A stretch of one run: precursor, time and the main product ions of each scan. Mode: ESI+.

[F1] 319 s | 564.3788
Ion m/z: 564.3787; 371.2175; 428.0303; 46.9993; 147.0753; 269.0471; 232.9822; 297.1759; 150.0167; 405.0120; 136.0343; 415.0715; 558.0140; 82.0652; 129.9367; 268.1674; 132.0024; 238.8508; 374.7805; 417.3224; 84.0471; 151.0093; 159.1033; 395.9733; 560.5056; 312.9452; 171.0731; 297.0663; 354.9865; 408.3073; 426.8835; 542.2451; 198.9616; 464.9800; 337.1006; 350.8523
Int.: 100; 17; 17; 16; 16; 15; 15; 15; 14; 14; 14; 14; 14; 14; 14; 14; 13; 13; 13; 13; 13; 13; 12; 12; 12; 12; 12; 12; 11; 11; 11; 11; 11; 11; 11; 10

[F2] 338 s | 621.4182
Ion m/z: 621.4182; 525.0248; 85.0690; 177.1587; 329.9992; 519.8676; 362.9527; 185.9465; 274.8300; 390.0619; 538.7606; 351.9705; 470.6516; 135.0323; 486.4196; 619.2075; 404.0685; 425.1399; 347.2980; 410.8864; 551.1884; 587.1527; 323.8885; 423.0234; 424.8408; 328.9636; 386.4699; 441.3012; 521.3235; 618.4755; 524.2826; 558.0283; 375.1425; 480.7627; 154.0933; 417.7573
Int.: 100; 14; 14; 13; 13; 13; 12; 12; 12; 12; 12; 11; 11; 11; 11; 11; 10; 10; 10; 10; 10; 10; 10; 10; 10; 9; 9; 9; 9; 9; 9; 9; 9; 9; 8; 8

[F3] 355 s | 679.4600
Ion m/z: 679.4581; 238.0035; 120.0811; 677.8621; 558.2908; 448.8666; 464.9283; 167.9851; 209.0865; 151.0019; 261.9855; 424.9551; 542.9255; 164.9176; 405.9976; 603.4832; 390.1597; 454.2273; 481.9136; 506.1299; 562.1585; 677.9087; 302.9403; 556.6198; 590.2488; 349.0188; 640.0017; 483.6783; 486.9761; 370.0577; 431.9627; 597.2338; 575.3096; 531.9389; 470.3493; 504.5032
Int.: 100; 16; 14; 12; 12; 12; 11; 10; 10; 10; 10; 10; 10; 10; 10; 9; 9; 9; 9; 9; 9; 9; 8; 8; 8; 8; 8; 8; 8; 8; 8; 8; 7; 7; 7; 7

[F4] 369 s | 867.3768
Ion m/z: 453.1675; 454.1687; 455.1662; 453.2358; 437.1941; 135.0011; 531.1429; 455.2419; 438.4877; 228.9736; 169.0178; 844.0385; 290.9587; 299.2537; 451.8465; 452.9797; 832.9459; 794.0244; 329.1158; 497.2395; 592.8374; 220.0057; 410.1905; 439.1915; 696.1163; 438.1090; 631.1331; 647.3978; 659.7474; 292.1298; 385.7754; 438.1880; 594.9836; 440.3254; 453.7331; 514.0875
Int.: 100; 40; 24; 12; 12; 11; 8; 8; 7; 6; 6; 6; 6; 6; 6; 6; 6; 6; 6; 6; 6; 5; 5; 5; 5; 5; 5; 5; 5; 5; 5; 5; 5; 5; 5; 5

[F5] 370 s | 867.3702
Ion m/z: 453.1681; 454.1750; 455.1709; 134.9978; 565.6956; 775.0366; 340.1447; 165.0661; 347.2428; 576.2075; 319.3683; 658.1647; 599.1118; 649.0927; 508.8583; 663.0238; 777.6953; 368.0001; 398.9543; 186.0633; 572.2774; 741.0439; 452.8819; 773.0123; 562.9047; 387.2054; 456.1679; 566.5281; 639.0228; 755.1262; 623.0082; 654.8590; 700.6914; 564.2025; 791.8627; 850.1475
Int.: 100; 46; 31; 15; 13; 13; 13; 12; 12; 12; 12; 12; 12; 12; 11; 11; 11; 11; 11; 11; 11; 11; 10; 10; 10; 10; 10; 10; 10; 10; 10; 10; 10; 9; 9; 9

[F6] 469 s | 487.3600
Ion m/z: 487.3596; 331.6637; 175.0330; 314.1045; 192.0276; 197.0155; 279.2383; 279.1487; 342.0179; 123.1110; 138.0526; 399.8055; 217.0994; 161.0961; 65.9071; 177.0667; 172.0320; 230.2421; 361.2101; 144.0038; 389.2000; 322.8208; 324.0686; 346.1147; 399.1459; 312.2610; 387.1789; 378.8725
Int.: 100; 15; 13; 13; 12; 12; 12; 11; 11; 11; 10; 10; 10; 10; 9; 9; 8; 8; 8; 8; 7; 6; 6; 5; 5; 5; 5; 5

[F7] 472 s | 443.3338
Ion m/z: 443.3363; 279.1512; 151.1170; 428.8167; 119.0054; 284.3199; 123.1107; 341.3262; 435.7232; 148.9863; 357.1440; 441.3266; 302.2976; 400.2696; 95.0914; 176.0624; 284.0886; 233.0827; 256.9617; 143.1316; 326.7106; 330.2343; 370.3338; 431.2366; 269.0801; 441.2305
Int.: 100; 11; 9; 9; 9; 9; 9; 8; 8; 8; 8; 7; 7; 7; 7; 7; 6; 6; 6; 5; 5; 5; 5; 5; 5; 4

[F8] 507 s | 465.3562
Ion m/z: 465.3530; 311.2877; 368.3520; 369.3714; 118.9710; 118.1096; 177.0694; 328.3179; 176.0682; 353.2294; 399.7897; 463.3416; 325.3081; 410.1831; 355.2503; 310.3180; 135.0028; 123.1133; 194.0218; 311.3415; 298.9791; 359.2520; 462.9309; 463.2988; 135.9445; 50.9552; 283.2625
Int.: 100; 22; 16; 15; 13; 12; 11; 11; 11; 11; 11; 11; 10; 10; 10; 10; 9; 9; 9; 8; 8; 8; 8; 7; 7; 6; 6

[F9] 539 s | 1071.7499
Ion m/z: 685.4359; 266.1688; 686.4337; 409.3037; 408.3064; 687.4408; 221.1712; 251.1786; 236.1564; 250.1754; 362.3031; 220.1684; 222.1743; 406.3381; 294.1650; 363.3018; 165.1249; 249.1573; 250.2261; 685.5196; 827.9498; 150.0876; 629.5654; 796.5186; 348.7857; 253.1615; 686.6026; 180.1108; 691.4242; 217.1400; 352.8293; 376.2181; 537.3918; 451.2928; 501.3258; 108.0391
Int.: 100; 40; 39; 35; 35; 32; 26; 24; 22; 21; 20; 19; 19; 17; 16; 15; 14; 14; 13; 12; 12; 12; 12; 12; 11; 11; 11; 10; 10; 10; 10; 10; 10; 10; 10; 10

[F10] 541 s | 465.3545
Ion m/z: 465.3542; 463.3224; 201.1188; 107.0867; 353.2234; 368.0771; 382.2230; 119.0100; 282.8207; 151.0929; 242.9461; 185.8847; 165.0588; 371.2265; 463.2856; 214.2470; 323.2566; 173.0058; 175.1487; 182.8938; 327.2254; 289.1206; 404.2896; 184.1299; 202.8734
Int.: 100; 15; 11; 10; 9; 9; 9; 8; 8; 8; 8; 7; 7; 7; 7; 7; 7; 6; 6; 5; 5; 5; 5; 4; 4

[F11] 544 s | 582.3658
Ion m/z: 582.3683; 87.0417; 579.5425; 73.9803; 115.0765; 358.0320; 233.1713; 374.2163; 97.0714; 224.0344; 302.8101; 73.0888; 242.8408; 469.2482; 244.1002; 255.1491; 366.6940; 559.6421; 145.0864; 420.8075; 411.1054; 301.1553; 363.3289; 158.0150; 197.1131; 281.1017; 368.3525; 239.2390; 573.3587; 185.1456; 418.2545; 551.7598; 311.2922; 320.1973; 580.5259; 515.7979
Int.: 100; 25; 21; 15; 15; 14; 13; 13; 13; 13; 12; 12; 12; 12; 12; 12; 12; 12; 11; 11; 11; 11; 11; 11; 11; 10; 10; 10; 9; 9; 9; 9; 9; 9; 9; 8

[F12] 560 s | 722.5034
Ion m/z: 685.4391; 663.4572; 607.3887; 686.4346; 579.5300; 551.3268; 668.1226; 495.2669; 190.8996; 685.6503; 685.5216; 466.8394; 85.0986; 689.3251; 237.1096; 670.1589; 558.3632; 576.6235; 602.1918; 608.6043; 315.9284; 511.0048; 265.2463; 703.4261; 232.2704; 330.0759; 552.3254; 583.4701; 222.8693; 540.8311; 278.8794; 288.3300; 291.0877; 385.2720; 622.4930; 665.4525
Int.: 100; 15; 12; 12; 11; 11; 9; 8; 8; 7; 7; 7; 7; 7; 7; 7; 7; 6; 6; 6; 6; 6; 6; 6; 6; 6; 6; 6; 5; 5; 5; 5; 5; 5; 5; 5

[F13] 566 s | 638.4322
Ion m/z: 87.0448; 200.1210; 203.1247; 205.1107; 229.1392; 145.0840; 323.8143; 250.1815; 283.2588; 325.8350; 177.0692; 230.1484; 399.2567; 218.0728; 346.7879; 415.7941; 175.1407; 284.8100; 319.0029; 253.1080; 467.3507; 504.6703; 75.0666; 190.8988; 261.1734; 184.8913; 335.2100; 470.9979; 516.3259; 255.0854; 297.1186; 355.9059
Int.: 100; 100; 87; 62; 62; 60; 54; 54; 50; 50; 49; 48; 46; 46; 46; 46; 45; 45; 45; 44; 41; 41; 40; 40; 40; 39; 38; 38; 38; 37; 37; 36

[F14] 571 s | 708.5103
Ion m/z: 607.3895; 551.3287; 663.4552; 552.3296; 664.4545; 495.2699; 608.3954; 496.2706; 665.4603; 609.4050; 286.8093; 705.5178; 117.0905; 411.0038; 663.1263; 506.6768; 176.0651; 705.6573; 327.0810; 553.8527; 95.0837; 184.8856; 284.8096; 381.6822; 590.2404; 625.3773; 418.0016; 537.4774; 602.7766; 140.9614; 351.2515; 434.8814; 681.4603; 439.2054; 440.1999; 496.3972
Int.: 100; 71; 53; 45; 38; 38; 36; 27; 17; 15; 12; 9; 9; 8; 8; 8; 8; 8; 7; 7; 7; 7; 7; 7; 7; 7; 7; 7; 7; 6; 6; 6; 6; 6; 6; 6

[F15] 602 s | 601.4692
Ion m/z: 601.4681; 184.8887; 594.7662; 270.8152; 195.1310; 319.0032; 143.0369; 102.0980; 162.9027; 389.2942; 563.3873; 284.8164; 237.0395; 415.0246; 598.4517; 352.8189; 80.9456; 214.0638; 175.1304; 206.8885; 383.2772; 453.3697; 156.9846; 598.5027; 312.9887; 133.0855; 85.0327; 323.2246; 415.2433; 166.8977; 243.8487; 333.1787; 417.2347; 226.9539; 366.9035; 562.3826
Int.: 100; 18; 14; 13; 12; 12; 11; 11; 11; 11; 11; 10; 10; 10; 10; 10; 10; 10; 9; 9; 9; 9; 9; 9; 9; 9; 9; 9; 9; 8; 8; 8; 8; 8; 8; 8

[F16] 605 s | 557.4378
Ion m/z: 557.4381; 184.8842; 210.0630; 111.0688; 90.9752; 226.9443; 516.2675; 88.0488; 249.1201; 133.0626; 232.9073; 536.7202; 105.0721; 216.9207; 554.3592; 446.7189; 87.0443; 275.1837; 253.2537; 175.0277; 231.0905; 346.7783; 515.3223; 555.3800; 387.2258; 537.4941; 340.7874; 555.4128; 282.9546; 389.3422; 225.1039; 311.2957; 387.0185; 382.3125
Int.: 100; 17; 12; 11; 11; 10; 10; 9; 9; 9; 9; 9; 9; 9; 8; 8; 8; 8; 8; 7; 7; 7; 7; 7; 7; 7; 7; 7; 6; 6; 6; 6; 6; 6

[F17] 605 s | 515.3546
Ion m/z: 513.4146; 515.3524; 158.1799; 359.0672; 181.9594; 449.2182; 165.0869; 453.2553; 182.0774; 243.9418; 476.3372; 372.1733; 497.3509; 158.9710; 184.8860; 269.8705; 231.1540; 457.2892; 484.1221; 213.1398; 298.1546; 513.2996; 192.9875; 233.1926; 310.8294; 315.9852; 334.2245; 488.3391; 287.0557; 470.3082; 297.2559; 411.2666; 427.1399; 471.0888; 510.6637; 345.1574
Int.: 100; 41; 12; 10; 10; 10; 10; 10; 9; 9; 9; 9; 9; 9; 8; 8; 8; 8; 8; 7; 7; 7; 7; 7; 7; 7; 7; 7; 6; 6; 6; 6; 6; 6; 6; 6

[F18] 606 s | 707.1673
Ion m/z: 707.1768; 663.4498; 551.3285; 563.5026; 608.3856; 607.4011; 609.4264; 552.3188; 286.0053; 495.2545; 359.0381; 705.4582; 380.9625; 175.0380; 399.2285; 664.4505; 418.2416; 300.0605; 452.7891; 578.3716; 184.8997; 346.7875; 452.2943; 359.0817; 432.0920; 436.3588; 599.9445; 613.6558; 124.9395; 284.8231; 214.8961; 368.7978; 537.0002; 665.4696; 197.0737; 233.9152
Int.: 100; 56; 45; 32; 31; 23; 23; 22; 22; 20; 19; 19; 19; 17; 17; 16; 15; 15; 15; 15; 14; 14; 14; 14; 14; 14; 14; 14; 13; 13; 13; 13; 13; 13; 13; 13

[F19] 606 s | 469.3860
Ion m/z: 469.3875; 466.3538; 184.8931; 154.0861; 222.9760; 395.3454; 452.2436; 355.0663; 241.0284; 374.6620; 200.8649; 287.1866; 171.1359; 186.9077; 424.8128; 189.0145; 428.2927; 242.2119; 284.8102; 425.3210; 335.2096; 191.9006; 467.3351; 162.9104; 198.9704; 227.1932; 143.1008; 182.8881; 270.3177; 467.3803; 151.0634; 432.4433; 387.1039; 296.1836; 426.3096; 313.1956
Int.: 100; 17; 11; 10; 10; 10; 10; 10; 9; 9; 9; 9; 9; 9; 9; 8; 8; 8; 8; 8; 8; 7; 7; 7; 7; 7; 6; 6; 6; 6; 6; 6; 5; 5; 5; 5

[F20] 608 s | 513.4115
Ion m/z: 513.4099; 511.3513; 263.2003; 256.3214; 473.7793; 147.0754; 208.8970; 260.8768; 466.6622; 177.0687; 504.8611; 406.4337; 287.8502; 431.4923; 228.9882; 361.0087; 176.0590; 399.2677; 424.8613; 207.0937; 220.1733; 511.3857; 179.1807; 243.9348; 127.0345; 147.0441; 233.1190; 386.9352; 190.9020; 287.1120; 359.2846; 339.9171; 348.0728; 386.7279; 469.3037; 186.8911
Int.: 100; 15; 12; 12; 12; 12; 12; 12; 12; 11; 11; 10; 10; 10; 9; 9; 9; 9; 9; 8; 8; 8; 8; 8; 8; 8; 8; 8; 8; 8; 8; 8; 8; 8; 7; 7

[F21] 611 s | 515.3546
Ion m/z: 515.3540; 513.4122; 244.8736; 290.8194; 185.8898; 182.8988; 259.0853; 336.9405; 347.7876; 319.1125; 513.5192; 162.9987; 497.2478; 413.2516; 111.1146; 180.0921; 233.1829; 283.2599; 513.1993; 257.2604; 134.0133; 242.0200; 349.2609; 244.8456; 286.8159; 486.8805; 490.1716; 296.9057; 213.1248; 175.0300; 184.8914; 203.8964; 388.2152; 428.2284; 471.7870; 371.2411
Int.: 100; 32; 18; 17; 16; 16; 16; 16; 15; 15; 15; 14; 14; 13; 13; 13; 13; 13; 12; 12; 11; 11; 11; 11; 11; 11; 11; 11; 11; 10; 10; 10; 10; 10; 10; 10

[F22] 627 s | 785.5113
Ion m/z: 785.5139; 203.1252; 87.0436; 200.1175; 157.1184; 229.1405; 204.1297; 345.2297; 783.0369; 316.1993; 117.0898; 261.1663; 175.0374; 447.8646; 512.1404; 689.4425; 171.0963; 186.1252; 258.1575; 783.1006; 226.9498; 783.6644; 244.1580; 399.2631; 438.7527; 284.8154; 356.8990; 378.1861; 543.3376; 554.4877; 370.7271; 568.6437; 205.1298; 371.2364; 341.1933; 515.7006
Int.: 100; 41; 34; 28; 23; 18; 16; 14; 14; 14; 13; 13; 12; 12; 12; 12; 11; 11; 11; 11; 11; 11; 11; 11; 11; 11; 11; 11; 11; 10; 10; 10; 10; 10; 10; 10

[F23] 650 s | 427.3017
Ion m/z: 427.2991; 242.8456; 184.8871; 369.0533; 175.0352; 91.9808; 158.9706; 157.0874; 301.1305; 190.9003; 176.0658; 134.0202; 95.0856; 190.1255; 288.0056; 385.1777; 135.0001; 425.2845; 226.9496; 306.1951; 336.3277; 177.0689; 244.8518; 156.9867; 425.3589; 146.9068; 378.0130; 273.1324; 277.8209; 284.8162; 292.1532; 237.1704; 369.3818; 259.0916
Int.: 100; 22; 18; 13; 13; 13; 12; 12; 12; 12; 12; 11; 10; 10; 10; 10; 10; 10; 9; 9; 9; 9; 9; 9; 8; 8; 8; 7; 7; 7; 7; 6; 6; 6

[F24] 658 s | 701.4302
Ion m/z: 701.4324; 158.9629; 698.4324; 186.1362; 313.2020; 117.0908; 312.0772; 216.1476; 87.0570; 699.4630; 101.0577; 175.1455; 698.9450; 97.0652; 698.9917; 132.9859; 195.9920; 391.0833; 555.3686; 87.0431; 115.0761; 394.8981; 635.3285; 203.1418; 631.3612; 232.9610; 416.2672; 430.2954; 525.3390; 243.2304; 204.1262; 293.8611; 297.2925; 658.9851; 299.2289; 394.2426
Int.: 100; 20; 20; 19; 18; 18; 18; 17; 16; 16; 16; 16; 16; 15; 15; 15; 15; 15; 15; 15; 15; 15; 15; 14; 14; 14; 14; 14; 14; 14; 13; 13; 13; 13; 13; 13

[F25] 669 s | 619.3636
Ion m/z: 619.3550; 573.3587; 176.0667; 162.0430; 616.5667; 115.0758; 483.3843; 617.4096; 158.9624; 382.9009; 219.8393; 216.9214; 175.0345; 80.9433; 284.8158; 278.9873; 310.8308; 500.3135; 199.1237; 345.2137; 595.9068; 174.1020; 176.0406; 393.3498; 594.4426; 185.1552; 205.1123; 576.4913; 584.1343; 107.9665; 373.2992; 215.0844; 243.1335; 277.9225; 135.0045; 450.1890
Int.: 100; 36; 22; 19; 19; 18; 18; 18; 17; 17; 16; 16; 16; 15; 15; 14; 14; 14; 13; 13; 13; 13; 13; 13; 13; 13; 13; 13; 13; 12; 12; 12; 12; 12; 12; 12

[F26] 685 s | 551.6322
Ion m/z: 551.6318; 184.8861; 120.9846; 424.0335; 142.9530; 478.7766; 119.0464; 530.8344; 359.0317; 282.0746; 314.1806; 481.2592; 128.9550; 308.8999; 90.9776; 132.9840; 158.9628; 263.8777; 216.9403; 276.9397; 175.0296; 301.1368; 181.9412; 280.8172; 341.0245; 347.9723; 408.0018; 491.1614; 414.2820; 486.8094; 273.0267; 298.2666; 385.1770; 390.9769; 150.9775; 176.0595
Int.: 100; 58; 43; 39; 38; 37; 37; 37; 36; 35; 35; 35; 34; 34; 32; 32; 32; 32; 30; 30; 30; 30; 29; 29; 29; 29; 29; 29; 28; 28; 27; 27; 27; 27; 27; 27

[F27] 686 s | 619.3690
Ion m/z: 619.3691; 616.5815; 158.9656; 617.4680; 174.0534; 362.9199; 617.4250; 135.0120; 425.1332; 617.6029; 165.8797; 176.0650; 459.2639; 226.9525; 212.1687; 611.2905; 302.8171; 283.2690; 300.0731; 577.3834; 587.5691; 177.0720; 573.3658; 615.5839; 215.0655; 231.0210; 198.8614; 177.1116; 243.0949; 300.9622; 277.0501; 364.1669; 435.2639; 255.2000; 243.9356; 260.0500
Int.: 100; 18; 15; 14; 14; 13; 13; 13; 13; 13; 12; 12; 12; 12; 11; 11; 11; 11; 11; 11; 11; 10; 10; 10; 10; 9; 9; 9; 9; 9; 9; 9; 9; 9; 8; 8

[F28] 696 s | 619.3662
Ion m/z: 619.3631; 277.2148; 311.3229; 616.5804; 256.7832; 213.0116; 155.0127; 165.0175; 210.0452; 216.9260; 343.1577; 429.2820; 334.1110; 370.7853; 298.9782; 135.0162; 191.0010; 256.9090; 579.0167; 181.9455; 204.1264; 318.9313; 359.9445; 451.1742; 574.3724; 575.4250; 329.0684; 559.4949; 573.3334; 243.9380; 168.8936; 268.8323; 415.2219; 416.9291; 259.0436; 455.3303
Int.: 100; 24; 23; 23; 22; 22; 21; 21; 21; 21; 21; 20; 19; 19; 19; 18; 18; 18; 17; 17; 17; 17; 17; 17; 17; 17; 16; 16; 16; 16; 15; 15; 15; 15; 15; 15

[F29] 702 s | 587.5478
Ion m/z: 587.5471; 158.9592; 295.2020; 315.1049; 193.0421; 421.1161; 459.3352; 453.1099; 206.0508; 404.9602; 176.0649; 244.0497; 225.0256; 226.9500; 284.8059; 314.8720; 585.5200; 181.9504; 479.2340; 200.9491; 303.1967; 313.6914; 237.0294; 286.9908; 178.0197; 216.9211; 313.0192; 396.8443; 584.4103; 177.0105; 226.9831; 538.5299; 337.9577; 551.2491; 573.3901; 580.4139
Int.: 100; 12; 12; 11; 11; 10; 10; 10; 10; 10; 9; 9; 9; 8; 8; 8; 8; 8; 8; 8; 8; 8; 8; 8; 8; 7; 7; 7; 7; 7; 7; 7; 7; 7; 7; 7

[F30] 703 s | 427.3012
Ion m/z: 427.3041; 358.1550; 162.9935; 111.0935; 243.0073; 107.9666; 162.0535; 368.3621; 148.0268; 90.9768; 176.0586; 185.8923; 425.3001; 134.0201; 357.1474; 135.0058; 252.8703; 294.1237; 422.6678; 163.0493; 359.1414; 389.1712; 158.9631; 385.1657; 293.1017; 371.1335; 311.3087; 379.2079; 184.8870; 226.9569; 213.0115; 371.1909; 306.9955; 425.3654; 206.9020; 360.2347
Int.: 100; 24; 20; 20; 20; 19; 18; 17; 17; 17; 17; 16; 16; 16; 16; 15; 15; 15; 15; 15; 14; 14; 14; 13; 13; 13; 12; 12; 12; 12; 12; 11; 10; 10; 10; 9

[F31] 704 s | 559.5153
Ion m/z: 559.5161; 226.9469; 516.3254; 515.3143; 216.9178; 207.1048; 261.0724; 271.1706; 90.9748; 284.8156; 284.8559; 158.9682; 222.9902; 216.9432; 118.0853; 148.0508; 326.7639; 495.3557; 515.4538; 529.1043; 324.9229; 163.0542; 191.0061; 101.0517; 176.0621; 286.8153; 522.3765; 286.0348; 120.0026; 457.2567; 458.2867; 248.9966; 423.3419; 218.9198; 468.3293; 421.3033
Int.: 100; 36; 22; 18; 17; 13; 13; 13; 12; 12; 12; 12; 11; 11; 11; 10; 10; 10; 10; 10; 10; 9; 9; 9; 9; 9; 9; 9; 9; 9; 9; 8; 8; 8; 8; 8

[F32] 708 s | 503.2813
Ion m/z: 503.2805; 457.2784; 209.0178; 126.0261; 466.7526; 298.0131; 90.9825; 252.8799; 459.2828; 172.9845; 205.8826; 199.1329; 227.0551; 256.8756; 94.0687; 449.1959; 473.1955; 162.0508; 176.0598; 437.1851; 153.0169; 216.9201; 298.9782; 443.3208; 399.2515; 404.2446; 274.1057; 206.8878; 219.0363; 247.2059; 281.2576; 464.9719; 501.3434; 357.1965; 469.4451; 158.9656
Int.: 100; 24; 17; 16; 16; 14; 14; 14; 14; 13; 13; 13; 12; 12; 12; 12; 11; 11; 11; 11; 11; 11; 10; 10; 10; 10; 9; 9; 9; 9; 8; 8; 8; 8; 8; 7

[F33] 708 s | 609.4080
Ion m/z: 117.0874; 167.1773; 354.3280; 589.4965; 606.9075; 158.9631; 474.3985; 607.1622; 175.0404; 273.9477; 423.2650; 607.8874; 166.1021; 182.9148; 435.0056; 163.0519; 283.2589; 342.3479; 439.1534; 474.1777; 270.9813; 367.7940; 533.3298; 607.4192; 249.2135; 541.0104; 483.1590; 263.1875; 196.8029; 216.9201; 402.9547; 441.9782; 336.9805; 400.9658; 423.9564; 338.9723
Int.: 100; 80; 80; 80; 79; 75; 75; 75; 73; 73; 73; 72; 70; 70; 69; 68; 68; 68; 68; 66; 63; 63; 63; 62; 61; 61; 59; 58; 56; 56; 56; 56; 55; 54; 54; 52

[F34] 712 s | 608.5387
Ion m/z: 608.5398; 162.0775; 176.0960; 253.0054; 412.3589; 135.0247; 216.9668; 538.5343; 564.5490; 371.2425; 576.4014; 311.3629; 90.9928; 245.0087; 312.3776; 565.5510; 441.0748; 164.9528; 283.0628; 414.0968; 547.6106; 594.4981; 561.4874; 599.4091; 605.5425; 250.7619; 255.2811; 459.4123; 589.0040; 203.1646; 211.1337; 473.2581; 177.1009; 310.3706; 531.4022; 594.1976
Int.: 100; 3; 3; 3; 3; 3; 3; 3; 3; 3; 3; 2; 2; 2; 2; 2; 2; 2; 2; 2; 2; 2; 2; 2; 2; 2; 2; 2; 2; 2; 2; 2; 2; 2; 2; 2

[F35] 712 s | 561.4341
Ion m/z: 559.4893; 561.4367; 559.6288; 176.0960; 158.9952; 91.9969; 58.0098; 162.0815; 536.9668; 216.9568; 527.4999; 204.0925; 481.1887; 161.0565; 357.2102; 558.5515; 332.0248; 296.9570; 549.2775; 335.2677; 341.3196; 457.3904; 515.4733; 90.9947; 134.0464; 242.8909; 519.3535; 135.0288; 174.0870; 252.9263; 230.2595; 512.4399; 357.3380; 358.2217; 172.0626; 226.9901
Int.: 100; 83; 74; 22; 18; 16; 15; 14; 13; 13; 12; 12; 12; 11; 11; 11; 11; 11; 11; 11; 11; 10; 10; 10; 10; 10; 9; 9; 9; 9; 9; 9; 9; 9; 9; 9

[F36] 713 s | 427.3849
Ion m/z: 427.3853; 158.9936; 226.9940; 425.4319; 371.2371; 90.9936; 425.2482; 212.7662; 151.1271; 187.0529; 261.0438; 425.3693; 357.2164; 161.0465; 305.1844; 253.1857; 262.1306; 311.8964; 194.0510; 385.0971; 357.3304; 84.9666; 386.3271; 289.0076; 389.2517; 239.7283; 176.1048; 358.2292; 107.9837; 423.0658; 359.2195
Int.: 100; 34; 22; 16; 14; 12; 11; 11; 10; 10; 10; 10; 10; 10; 9; 8; 8; 8; 8; 8; 7; 7; 7; 6; 6; 6; 6; 6; 6; 5; 5

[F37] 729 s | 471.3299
Ion m/z: 471.3292; 176.0644; 104.9703; 192.1214; 469.3827; 134.0195; 425.3056; 90.9752; 147.0181; 82.9449; 200.9478; 135.0009; 427.2963; 169.9991; 255.1651; 468.3532; 79.0538; 198.0773; 388.2791; 184.8915; 335.3887; 242.2805; 271.1197; 132.9801; 401.2936; 452.3799; 409.2415; 208.8892; 343.2250
Int.: 100; 22; 17; 14; 13; 13; 13; 13; 13; 12; 11; 11; 10; 10; 10; 10; 9; 9; 9; 9; 9; 8; 8; 7; 7; 7; 6; 6; 4

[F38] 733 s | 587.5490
Ion m/z: 587.5482; 252.8802; 176.0613; 226.9526; 184.8884; 162.0560; 357.9525; 236.8646; 383.0041; 160.1158; 187.9719; 257.0735; 377.0592; 158.9681; 177.0822; 315.1936; 404.2771; 254.9773; 260.9351; 459.3248; 216.9164; 131.1567; 312.9881; 352.8967; 140.9686; 313.1605; 313.8750; 394.0421; 139.0726; 423.8669; 585.4705; 199.1247; 318.9849; 442.2588; 176.9368; 533.1422
Int.: 100; 25; 22; 21; 19; 15; 15; 15; 14; 14; 14; 14; 14; 14; 14; 13; 13; 13; 12; 12; 12; 12; 12; 12; 11; 11; 11; 11; 10; 10; 10; 10; 10; 10; 9; 9

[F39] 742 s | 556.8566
Ion m/z: 200.9546; 158.9592; 226.9482; 554.3667; 352.8949; 553.8513; 218.9184; 145.0859; 153.0216; 87.0440; 216.9169; 430.3695; 220.9733; 203.1270; 402.0010; 513.4147; 544.0380; 353.8001; 352.1642; 294.9341; 554.8766; 90.1255; 288.1570; 268.9623; 287.9984; 299.0019; 310.0226; 420.7814; 433.0006; 324.8945; 284.9092; 351.1540; 120.0027; 218.1044; 251.0052; 309.8651
Int.: 100; 95; 91; 91; 87; 85; 74; 67; 67; 64; 64; 64; 63; 62; 61; 60; 60; 59; 58; 57; 57; 56; 56; 55; 55; 54; 54; 54; 54; 53; 52; 52; 49; 49; 49; 49

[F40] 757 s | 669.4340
Ion m/z: 669.4337; 226.9497; 667.6166; 430.9096; 96.9261; 87.0439; 303.1651; 436.8600; 366.0683; 298.9707; 514.9561; 157.1209; 335.9260; 467.2028; 383.0535; 599.0130; 316.8890; 364.3055; 312.0453; 434.9259; 203.1274; 242.9171; 268.9589; 132.0983; 512.5679; 309.0221; 336.9373; 321.1926; 328.1020; 243.9469; 259.0911; 270.9742; 329.0208; 465.0868; 283.0134; 519.0241
Int.: 100; 57; 22; 20; 18; 17; 16; 15; 15; 15; 14; 13; 13; 13; 13; 13; 12; 12; 12; 12; 12; 12; 12; 12; 12; 12; 11; 11; 11; 11; 11; 11; 11; 11; 11; 11

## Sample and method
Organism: Achromobacter xylosoxidans
MS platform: maXis
Preparation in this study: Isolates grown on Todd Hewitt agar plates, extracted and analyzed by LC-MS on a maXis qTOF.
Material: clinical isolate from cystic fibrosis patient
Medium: Todd Hewitt agar
Project: CF Strains Todd Hewitt Agar
MassIVE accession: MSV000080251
